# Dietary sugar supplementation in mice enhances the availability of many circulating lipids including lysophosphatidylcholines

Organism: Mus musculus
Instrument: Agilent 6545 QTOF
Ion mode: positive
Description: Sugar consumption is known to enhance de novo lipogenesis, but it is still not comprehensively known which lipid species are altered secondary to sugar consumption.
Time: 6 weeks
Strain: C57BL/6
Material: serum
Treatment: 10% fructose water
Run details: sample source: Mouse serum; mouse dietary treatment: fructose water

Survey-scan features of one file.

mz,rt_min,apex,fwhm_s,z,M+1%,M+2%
1231.4,17.72,3.6e2,6,-,-,-
866.5,17.73,1.3e3,15,-,-,-
844.7,17.73,7.8e2,16,-,-,-
1006.5,17.73,6.9e2,14,1,59,-
944.6,17.73,6.3e2,14,1,56,-
744.5,17.74,3.5e2,6,-,-,-
538.5,17.75,1.4e3,7,1,38,-
572.4,17.75,4.0e2,13,-,-,-
520.5,17.76,9.2e2,6,1,43,-
625.6,17.76,8.0e2,7,1,42,-
795.6,17.76,5.9e2,23,-,-,-
848.6,17.77,7.2e2,7,1,61,-
774.6,17.77,5.2e2,12,1,76,-
790.5,17.78,1.6e3,6,1,57,-
769.6,17.79,2.2e3,7,-,-,-
560.5,17.79,1.5e3,6,1,44,-
867.5,17.81,1.1e3,13,-,-,-
752.6,17.81,9.5e2,5,1,42,-
917.6,17.81,4.2e2,12,1,92,-
869.5,17.81,4.0e2,8,-,-,-
627.3,17.85,5.7e2,5,-,-,-
335.2,17.85,4.6e2,5,-,-,-
643.3,17.87,6.3e2,5,-,-,-
718.6,17.88,3.5e2,7,-,-,-
908.6,17.88,3.5e2,3,-,-,-
789.6,17.88,7.9e2,3,-,-,-
744.5,17.88,3.8e2,7,-,-,-
802.6,17.88,3.8e2,5,-,-,-
242.9,17.88,3.6e2,11,-,-,-
673.6,17.90,1.3e3,6,1,52,-
748.5,17.90,6.7e2,7,-,-,-
608.5,17.90,6.4e2,5,-,-,-
687.6,17.90,6.3e2,5,-,-,-
280.3,17.90,5.5e2,86,-,-,-
832.6,17.91,1.7e3,3,-,-,-
586.5,17.91,9.0e2,7,-,-,-
775.6,17.91,6.1e2,7,-,-,-
220.9,17.91,4.6e2,12,-,-,-
446.4,17.93,5.4e2,10,-,-,-
744.6,17.94,1.1e3,4,1,54,-
858.6,17.94,9.8e2,9,1,50,-
766.5,17.94,6.6e2,9,1,51,-
789.6,17.94,5.3e2,8,-,-,-
832.6,17.95,1.2e3,7,-,-,-
820.6,17.96,1.8e3,6,1,58,-
822.1,17.96,5.1e2,9,-,-,-
445.4,17.97,1.7e3,11,-,-,-
796.6,17.97,8.3e2,10,-,-,-
1032.5,17.97,4.7e2,5,-,-,-
892.6,17.98,9.9e2,10,-,-,-
999.3,17.98,4.5e2,3,1,76,-
998.3,17.98,3.6e2,3,-,-,-
902.6,17.98,2.4e3,7,1,51,16
774.6,17.98,2.3e3,6,1,48,-
850.6,17.98,1.5e3,9,1,43,-
842.6,17.98,5.3e2,11,1,61,-
1010.6,17.98,5.1e2,9,-,-,-
936.6,17.98,3.4e2,8,-,-,-
919.6,17.99,1.5e3,8,1,74,-
970.6,17.99,3.8e2,4,-,-,-
796.6,18.00,7.3e2,15,-,-,-
835.1,18.01,6.7e2,7,-,-,-
764.6,18.02,2.5e3,10,1,48,17
822.6,18.02,8.5e2,3,1,39,-
664.5,18.02,5.3e2,12,-,-,-
744.6,18.03,6.0e2,5,-,-,-
752.6,18.04,5.5e2,7,1,60,-
839.6,18.04,4.7e2,9,-,-,-
360.4,18.05,1.8e3,6,1,35,-
790.6,18.05,6.7e2,9,1,46,-
613.5,18.05,5.9e2,6,1,56,-
650.6,18.06,2.1e3,5,1,54,19
563.5,18.06,1.5e3,5,1,37,-
585.4,18.06,7.6e2,7,1,40,-
794.6,18.06,6.3e2,10,-,-,-
658.5,18.06,5.9e2,12,-,-,-
664.6,18.06,4.9e2,6,-,-,-
863.7,18.07,6.3e2,6,-,-,-
660.5,18.07,5.4e2,118,-,-,-
801.6,18.07,3.6e2,4,-,-,-
1492.9,18.07,1.5e3,6,1,80,-
562.5,18.07,4.4e2,4,-,-,-
665.6,18.07,3.7e2,3,-,-,-
1470.9,18.08,1.3e3,6,1,84,-
768.9,18.08,7.8e2,7,1,51,-
720.6,18.08,6.8e2,10,-,-,-
846.6,18.08,5.2e2,11,1,67,-
877.7,18.08,4.2e2,5,-,-,-
795.6,18.08,3.9e2,7,-,-,-
752.6,18.08,3.4e2,5,-,-,-
802.6,18.09,7.7e2,6,-,-,-
607.5,18.09,4.2e2,4,-,-,-
775.7,18.09,3.5e2,3,-,-,-
824.6,18.10,1.4e3,9,1,53,-
761.6,18.10,1.0e3,5,1,64,-
567.4,18.10,5.6e2,14,-,-,-
769.4,18.10,5.4e2,7,-,-,-
500.4,18.10,4.5e2,4,-,-,-
718.6,18.10,4.3e2,6,-,-,-
529.5,18.11,1.6e3,5,1,41,-
484.4,18.11,3.8e2,32,-,-,-
768.6,18.13,6.6e2,14,-,-,-
696.5,18.14,8.0e2,6,1,63,-
663.5,18.15,1.1e3,7,-,-,-
1109.7,18.16,6.1e2,5,1,60,-
535.4,18.16,5.0e2,5,-,-,-
679.5,18.16,4.3e2,11,-,-,-
748.6,18.17,4.3e2,11,-,-,-
716.4,18.17,3.6e2,17,-,-,-
159.0,18.17,3.6e2,19,-,-,-
769.6,18.17,3.5e2,5,-,-,-
562.5,18.19,4.8e2,7,-,-,-
760.6,18.20,1.8e3,15,-,-,-
764.6,18.21,6.1e2,7,-,-,-
769.6,18.21,3.6e2,3,-,-,-
824.6,18.22,4.6e2,4,-,-,-
540.5,18.22,4.1e2,5,-,-,-
804.5,18.22,4.1e2,75,-,-,-
890.5,18.23,4.5e2,6,-,-,-
865.7,18.23,4.2e2,2,-,-,-
429.4,18.23,3.8e2,19,-,-,-
805.6,18.23,3.4e2,5,-,-,-
822.5,18.24,1.4e3,6,1,47,-
450.4,18.25,4.5e2,5,-,-,-
879.7,18.25,4.1e2,2,-,-,-
784.6,18.26,1.0e3,7,-,-,-
832.6,18.26,4.7e2,13,-,-,-
714.5,18.26,4.6e2,4,-,-,-
704.5,18.27,3.7e2,18,-,-,-
823.6,18.27,3.5e2,6,-,-,-
800.6,18.27,2.3e3,11,1,52,20
634.5,18.27,8.5e2,5,1,44,-
655.5,18.28,3.9e2,5,-,-,-
818.6,18.29,4.1e2,7,-,-,-
639.5,18.30,1.4e3,6,1,57,-
796.6,18.30,1.3e3,6,1,54,-
761.6,18.30,6.9e2,2,-,-,-
822.6,18.30,6.8e2,9,-,-,-
686.6,18.30,6.4e2,6,-,-,-
535.4,18.30,3.5e2,5,-,-,-
761.6,18.33,6.9e2,4,-,-,-
220.9,18.34,5.5e2,27,-,-,-
860.6,18.34,4.0e2,6,-,-,-
838.6,18.35,1.1e3,11,1,56,-
702.5,18.35,6.3e2,7,1,45,-
581.6,18.36,6.5e2,8,-,-,-
242.9,18.36,5.9e2,20,-,-,-
822.6,18.36,4.3e2,10,-,-,-
775.5,18.37,1.4e3,8,-,-,-
413.4,18.37,5.6e2,5,-,-,-
595.6,18.37,4.5e2,7,-,-,-
575.5,18.37,3.5e2,6,-,-,-
786.7,18.38,4.4e2,5,-,-,-
759.6,18.39,4.8e2,4,-,-,-
832.6,18.39,3.4e2,4,-,-,-
774.5,18.41,2.5e3,7,-,-,-
864.5,18.41,4.6e2,18,-,-,-
549.4,18.41,4.4e2,7,-,-,-
762.6,18.42,2.7e3,12,-,-,-
528.4,18.42,3.8e2,52,-,-,-
807.6,18.42,3.6e2,4,-,-,-
759.6,18.43,4.3e2,4,-,-,-
429.4,18.43,3.8e2,11,-,-,-
785.6,18.44,4.4e2,14,-,-,-
763.6,18.46,1.3e3,13,-,-,-
663.5,18.46,5.9e2,6,-,-,-
542.5,18.47,5.3e2,8,-,-,-
761.6,18.48,5.5e2,5,-,-,-
686.6,18.49,4.8e2,5,-,-,-
848.5,18.49,4.0e2,39,-,-,-
547.4,18.50,4.8e2,6,-,-,-
484.4,18.50,4.1e2,16,-,-,-
612.5,18.50,3.7e2,6,-,-,-
833.6,18.51,6.0e2,2,-,-,-
773.6,18.51,3.9e2,10,-,-,-
514.4,18.52,2.4e3,5,1,33,-
528.4,18.52,3.4e2,17,-,-,-
879.6,18.53,1.0e3,11,-,-,-
869.6,18.53,4.5e2,14,1,82,-
779.7,18.53,3.6e2,6,-,-,-
833.7,18.54,2.2e3,2,-,-,-
878.6,18.56,2.0e3,11,-,-,-
1485.9,18.56,1.3e3,6,1,48,-
772.6,18.56,7.6e2,9,1,68,-
832.6,18.56,4.2e2,10,-,-,-
846.7,18.56,4.0e2,4,-,-,-
776.6,18.56,1.9e3,6,1,44,-
1506.9,18.56,1.7e3,5,1,94,-
834.7,18.56,1.4e3,6,1,32,-
811.1,18.56,7.9e2,8,-,-,-
775.9,18.56,7.1e2,9,1,49,-
761.6,18.56,6.9e2,11,-,-,-
569.5,18.56,6.6e2,6,1,56,-
781.6,18.56,6.1e2,6,-,-,-
806.6,18.56,4.9e2,11,-,-,-
1170.7,18.56,3.6e2,4,-,-,-
529.5,18.57,2.0e3,6,1,34,-
826.6,18.57,1.2e3,8,1,50,22
684.6,18.57,1.2e3,6,1,52,-
868.6,18.57,7.9e2,10,-,-,-
